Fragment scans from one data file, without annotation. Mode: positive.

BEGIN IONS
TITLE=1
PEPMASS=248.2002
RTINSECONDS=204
248.2007 100
END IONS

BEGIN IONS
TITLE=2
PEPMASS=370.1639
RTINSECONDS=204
368.1608 12
370.1640 100
END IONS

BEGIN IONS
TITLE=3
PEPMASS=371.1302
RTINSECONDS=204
370.1263 100
371.1305 21
END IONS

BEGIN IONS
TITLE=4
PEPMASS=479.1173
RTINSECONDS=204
479.1181 100
END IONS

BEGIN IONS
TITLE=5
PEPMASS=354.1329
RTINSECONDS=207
354.1328 100
END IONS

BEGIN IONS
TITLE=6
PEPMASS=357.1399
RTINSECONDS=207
354.1320 100
355.1348 22
END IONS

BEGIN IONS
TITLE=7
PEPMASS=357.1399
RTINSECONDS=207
149.0591 1
150.0632 3
151.0650 2
188.0704 4
189.0757 8
190.0794 8
191.0822 7
192.0871 3
193.1057 1
206.0804 1
278.0794 3
337.1175 1
339.1298 2
357.1417 100
END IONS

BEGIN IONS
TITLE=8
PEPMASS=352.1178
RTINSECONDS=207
352.1171 100
END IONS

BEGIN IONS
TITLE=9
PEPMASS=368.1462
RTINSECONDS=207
368.1459 100
END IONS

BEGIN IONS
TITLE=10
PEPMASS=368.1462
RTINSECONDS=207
58.0659 11
149.0596 4
176.0703 6
189.0784 4
190.0860 26
249.0542 19
261.0545 6
277.0491 45
279.0650 10
289.0488 7
307.0596 100
319.0598 12
325.0712 3
368.1495 14
END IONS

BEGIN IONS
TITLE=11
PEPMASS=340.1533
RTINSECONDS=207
340.1535 100
END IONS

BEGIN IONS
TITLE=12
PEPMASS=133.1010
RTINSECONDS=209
133.1010 100
END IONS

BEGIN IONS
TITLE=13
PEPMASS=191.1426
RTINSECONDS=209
191.1425 100
END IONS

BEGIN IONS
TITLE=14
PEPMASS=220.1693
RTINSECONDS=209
220.1692 100
END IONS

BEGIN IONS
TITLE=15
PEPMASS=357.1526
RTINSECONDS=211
356.1491 100
357.1526 22
END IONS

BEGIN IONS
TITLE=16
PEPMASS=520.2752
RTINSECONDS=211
520.2755 100
END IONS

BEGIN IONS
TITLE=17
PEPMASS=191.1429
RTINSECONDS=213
191.1430 100
END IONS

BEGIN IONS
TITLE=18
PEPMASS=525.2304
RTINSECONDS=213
525.2310 100
END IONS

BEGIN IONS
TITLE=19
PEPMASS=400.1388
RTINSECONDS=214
400.1389 100
END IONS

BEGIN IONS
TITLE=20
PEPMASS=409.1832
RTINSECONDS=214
409.1833 100
END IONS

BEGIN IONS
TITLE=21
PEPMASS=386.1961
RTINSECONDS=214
386.1965 100
END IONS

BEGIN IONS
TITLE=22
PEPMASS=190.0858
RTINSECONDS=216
140.0678 29
141.9583 68
158.9609 91
163.1324 35
170.0956 29
171.1486 21
178.1220 22
182.9845 20
184.9852 27
190.0849 100
END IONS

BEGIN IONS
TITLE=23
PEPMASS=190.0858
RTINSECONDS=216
91.9326 1
109.1368 1
149.0600 1
175.0621 1
190.0859 100
END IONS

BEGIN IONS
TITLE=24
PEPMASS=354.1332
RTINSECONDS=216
354.1329 100
END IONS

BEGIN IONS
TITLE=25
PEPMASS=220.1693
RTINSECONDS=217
220.1693 100
END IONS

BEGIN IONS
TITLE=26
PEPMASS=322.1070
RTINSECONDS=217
322.1070 100
END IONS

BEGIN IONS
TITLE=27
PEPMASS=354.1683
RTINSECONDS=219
300.1590 30
301.1624 6
322.1070 100
323.1101 20
324.1240 8
338.1382 4
END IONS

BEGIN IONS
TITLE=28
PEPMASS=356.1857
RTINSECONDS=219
356.1854 100
END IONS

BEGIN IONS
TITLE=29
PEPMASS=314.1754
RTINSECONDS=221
314.1747 100
END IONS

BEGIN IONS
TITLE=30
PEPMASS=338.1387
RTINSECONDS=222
338.1392 100
END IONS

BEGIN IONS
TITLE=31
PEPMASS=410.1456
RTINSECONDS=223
410.1458 100
END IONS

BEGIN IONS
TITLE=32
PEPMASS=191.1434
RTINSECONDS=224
191.1435 100
END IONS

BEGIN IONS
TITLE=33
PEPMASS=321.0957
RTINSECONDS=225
320.0924 100
321.0961 23
END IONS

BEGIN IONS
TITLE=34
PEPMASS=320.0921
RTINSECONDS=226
320.0925 100
END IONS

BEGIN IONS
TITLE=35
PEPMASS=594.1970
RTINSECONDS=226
594.1974 100
END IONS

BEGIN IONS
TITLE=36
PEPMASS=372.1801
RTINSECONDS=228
372.1803 100
END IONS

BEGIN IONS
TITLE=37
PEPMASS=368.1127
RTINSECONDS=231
368.1125 100
END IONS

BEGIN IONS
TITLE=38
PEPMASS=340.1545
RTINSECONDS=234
340.1545 100
END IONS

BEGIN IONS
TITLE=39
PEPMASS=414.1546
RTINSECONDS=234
414.1545 100
END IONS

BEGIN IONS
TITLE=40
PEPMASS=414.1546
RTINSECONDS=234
58.0662 17
177.0196 2
207.0294 7
251.0716 4
261.0550 12
279.0659 8
281.0457 2
289.0496 14
293.0815 4
307.0590 4
309.0772 15
319.0605 17
337.0700 11
414.1556 100
END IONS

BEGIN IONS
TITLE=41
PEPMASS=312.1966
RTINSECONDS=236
312.1965 100
END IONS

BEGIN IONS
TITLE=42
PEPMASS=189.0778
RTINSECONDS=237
189.0773 100
END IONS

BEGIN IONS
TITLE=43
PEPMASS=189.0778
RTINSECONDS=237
131.0729 4
144.0809 1
159.0679 16
160.0757 6
161.0831 1
174.0552 4
189.0785 100
END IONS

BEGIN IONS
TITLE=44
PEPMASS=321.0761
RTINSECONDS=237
205.0652 13
233.0601 31
235.0759 3
261.0551 76
263.0706 18
291.0656 79
303.0658 3
321.0728 100
END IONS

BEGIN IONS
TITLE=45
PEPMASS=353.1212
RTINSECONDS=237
352.1182 100
353.1207 22
END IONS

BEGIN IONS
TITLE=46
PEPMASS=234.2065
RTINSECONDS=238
234.2065 100
END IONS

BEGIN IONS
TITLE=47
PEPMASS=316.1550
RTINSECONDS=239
316.1550 100
END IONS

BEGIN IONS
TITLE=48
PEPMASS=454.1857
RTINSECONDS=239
454.1858 100
END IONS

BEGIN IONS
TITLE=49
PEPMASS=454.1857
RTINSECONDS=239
50.9484 4
117.8609 4
149.0599 11
161.0598 14
171.0804 7
176.0709 12
201.0914 6
218.0816 14
276.7296 5
317.1177 5
322.1068 12
377.3539 5
454.1853 100
END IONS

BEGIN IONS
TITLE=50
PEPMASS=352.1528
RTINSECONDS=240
352.1518 100
END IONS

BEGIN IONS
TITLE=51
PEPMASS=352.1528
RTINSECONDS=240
189.0785 100
233.0599 7
261.0547 21
263.0706 8
275.0701 8
291.0653 25
293.0805 12
305.0807 13
308.1283 10
321.0756 45
334.1071 16
336.1229 14
337.1305 12
352.1546 73
END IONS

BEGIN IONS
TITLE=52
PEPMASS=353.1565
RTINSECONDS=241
352.1523 100
353.1565 24
END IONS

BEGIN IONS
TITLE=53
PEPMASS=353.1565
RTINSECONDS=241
189.0787 79
190.0821 93
262.0583 32
264.0735 11
276.0734 12
292.0688 39
294.0842 21
306.0843 16
309.1314 14
322.0792 66
335.1112 21
337.1270 21
338.1345 18
353.1587 100
END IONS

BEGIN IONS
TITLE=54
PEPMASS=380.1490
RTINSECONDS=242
380.1489 100
END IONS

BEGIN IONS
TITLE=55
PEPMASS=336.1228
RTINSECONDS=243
336.1232 100
END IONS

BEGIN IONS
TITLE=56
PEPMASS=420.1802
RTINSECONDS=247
420.1799 100
END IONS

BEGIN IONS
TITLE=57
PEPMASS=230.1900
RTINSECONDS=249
230.1898 100
END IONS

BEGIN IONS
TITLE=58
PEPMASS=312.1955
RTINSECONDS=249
312.1953 100
END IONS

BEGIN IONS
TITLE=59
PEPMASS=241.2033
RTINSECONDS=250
241.2033 100
END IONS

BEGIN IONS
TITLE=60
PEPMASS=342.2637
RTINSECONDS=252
342.2638 100
END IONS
